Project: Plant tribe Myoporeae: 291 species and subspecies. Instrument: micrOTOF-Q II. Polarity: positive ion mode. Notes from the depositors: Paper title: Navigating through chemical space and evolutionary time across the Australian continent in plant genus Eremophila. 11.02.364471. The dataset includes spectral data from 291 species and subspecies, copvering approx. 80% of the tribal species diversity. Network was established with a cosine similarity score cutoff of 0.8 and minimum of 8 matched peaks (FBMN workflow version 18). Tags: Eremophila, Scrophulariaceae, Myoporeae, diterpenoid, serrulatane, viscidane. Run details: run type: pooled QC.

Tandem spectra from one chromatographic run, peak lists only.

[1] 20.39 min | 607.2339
201.160 100

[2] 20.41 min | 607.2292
285.253 100
547.215 100

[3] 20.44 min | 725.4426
109.063 7
131.086 7
135.114 9
161.132 7
175.147 7
181.137 8
267.207 19
283.201 8
285.214 19
301.221 37
302.237 8
303.230 100
304.236 27
319.235 7

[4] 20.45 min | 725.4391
95.084 5
109.063 7
123.117 6
227.178 9
267.211 13
273.221 8
283.202 6
285.218 26
286.215 7
286.259 5
301.214 27
302.220 5
303.232 100
304.237 21

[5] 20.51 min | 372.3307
62.060 100
69.069 20
70.029 13
71.089 10
81.068 11
83.086 18
88.038 27
97.102 14
121.097 11
135.117 15
149.130 11
337.322 15
354.334 59
355.341 22

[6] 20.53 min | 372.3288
62.060 100
69.070 14
70.028 23
81.070 13
83.086 24
88.038 47
95.085 17
97.099 15
121.103 14
135.115 13
336.325 15
337.308 22
354.334 65
355.343 21

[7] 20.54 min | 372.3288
62.060 100
69.069 17
70.028 16
83.085 21
88.039 34
97.066 11
97.102 14
111.114 12
121.101 13
135.117 19
336.327 19
337.303 25
354.332 67
355.334 15

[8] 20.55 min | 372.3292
62.061 100
69.068 13
70.028 12
71.086 13
83.087 22
88.038 48
95.086 13
97.100 20
109.100 11
121.101 12
336.325 15
337.313 11
354.336 56
355.339 14

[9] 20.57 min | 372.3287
62.060 100
69.070 17
70.029 14
71.085 9
81.069 8
83.084 21
88.038 40
95.083 10
97.101 19
121.101 14
336.322 18
337.314 10
354.336 59
355.340 17

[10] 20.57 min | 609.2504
270.201 27
591.166 32
591.250 100
592.275 54

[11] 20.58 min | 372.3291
62.060 100
69.071 18
70.027 15
81.069 12
83.085 17
88.039 45
95.088 12
97.101 16
121.100 10
135.114 11
336.324 16
337.312 15
354.334 63
355.341 11

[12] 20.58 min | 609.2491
159.136 22
251.181 21
459.196 18
515.256 18
531.235 38
550.252 19
559.232 23
560.267 21
591.257 100
591.375 24
592.247 75
592.298 40
593.279 25

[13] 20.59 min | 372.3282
62.060 100
70.029 16
71.086 9
81.070 8
83.086 15
88.039 30
95.084 12
97.101 15
107.085 9
121.102 12
336.326 19
337.308 12
354.335 56
355.337 13

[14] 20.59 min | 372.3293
62.060 100
69.070 16
70.028 20
81.068 14
83.085 22
88.039 49
95.086 19
97.101 20
121.099 13
135.115 20
336.323 19
337.312 13
354.337 76
355.335 19

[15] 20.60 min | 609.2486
274.234 6
531.223 11
531.285 7
532.235 9
536.217 6
549.241 10
550.256 8
559.229 7
577.261 6
581.245 8
591.255 100
592.258 42
593.300 8

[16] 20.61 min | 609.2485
531.250 11
531.459 4
532.252 4
549.234 5
550.243 6
551.254 4
559.227 6
560.236 4
575.606 4
577.279 5
591.256 100
592.263 28
593.266 10
594.284 5

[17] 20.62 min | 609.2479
531.226 15
532.243 7
549.287 10
550.254 7
559.226 11
560.244 6
577.237 6
591.262 100
592.262 31
593.261 9

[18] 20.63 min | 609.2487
531.239 10
549.254 5
559.244 9
591.258 100
592.255 41
593.271 5

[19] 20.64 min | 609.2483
531.244 13
550.234 5
559.235 9
577.242 5
591.255 100
592.258 36
593.262 9

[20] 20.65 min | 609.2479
515.229 5
531.237 15
532.235 6
549.274 5
550.256 9
559.228 13
591.257 100
592.260 35
593.256 7

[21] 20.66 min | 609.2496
531.231 11
550.248 5
559.235 7
560.222 4
591.258 100
592.262 36
593.258 6

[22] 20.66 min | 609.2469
531.230 12
532.238 7
559.237 8
560.240 5
591.255 100
592.267 31
593.259 6

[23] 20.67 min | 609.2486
531.260 14
549.246 6
550.258 5
559.227 11
591.255 100
592.254 35
593.267 7

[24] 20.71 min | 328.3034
62.060 100
67.054 8
71.085 43
81.069 17
83.084 13
85.101 35
86.107 6
95.086 30
97.103 11
109.099 29
111.118 7
310.306 44
311.289 24
312.302 6

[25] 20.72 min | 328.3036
62.060 100
67.053 6
69.069 6
71.084 38
72.087 8
81.070 11
83.083 7
85.101 25
95.086 18
97.099 8
109.101 12
310.311 25
311.296 31
312.289 6

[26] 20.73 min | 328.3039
62.060 100
67.054 11
69.068 6
71.084 38
81.067 14
83.085 7
85.102 18
95.084 19
97.103 7
99.117 7
109.102 10
123.116 9
310.315 21
311.296 29

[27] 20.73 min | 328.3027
62.060 100
71.085 42
81.068 11
83.083 11
85.102 25
95.086 21
97.101 5
99.116 11
109.100 8
123.117 5
310.311 21
311.295 34
312.288 6
312.316 7

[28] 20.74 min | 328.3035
62.060 100
67.052 9
69.068 10
71.085 40
81.070 14
83.085 7
85.102 34
95.086 21
97.101 6
99.118 5
109.102 9
310.307 20
311.297 24
312.296 5

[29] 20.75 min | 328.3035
62.060 100
67.056 5
69.069 6
71.085 29
81.070 17
83.085 15
85.100 40
95.085 22
97.101 10
109.102 7
123.118 4
310.310 26
311.295 34
312.293 8

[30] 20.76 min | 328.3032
62.060 100
67.053 7
71.085 27
81.070 12
83.086 5
85.100 31
95.086 21
97.098 7
109.100 11
123.117 5
137.129 5
310.311 15
311.297 16
312.290 9
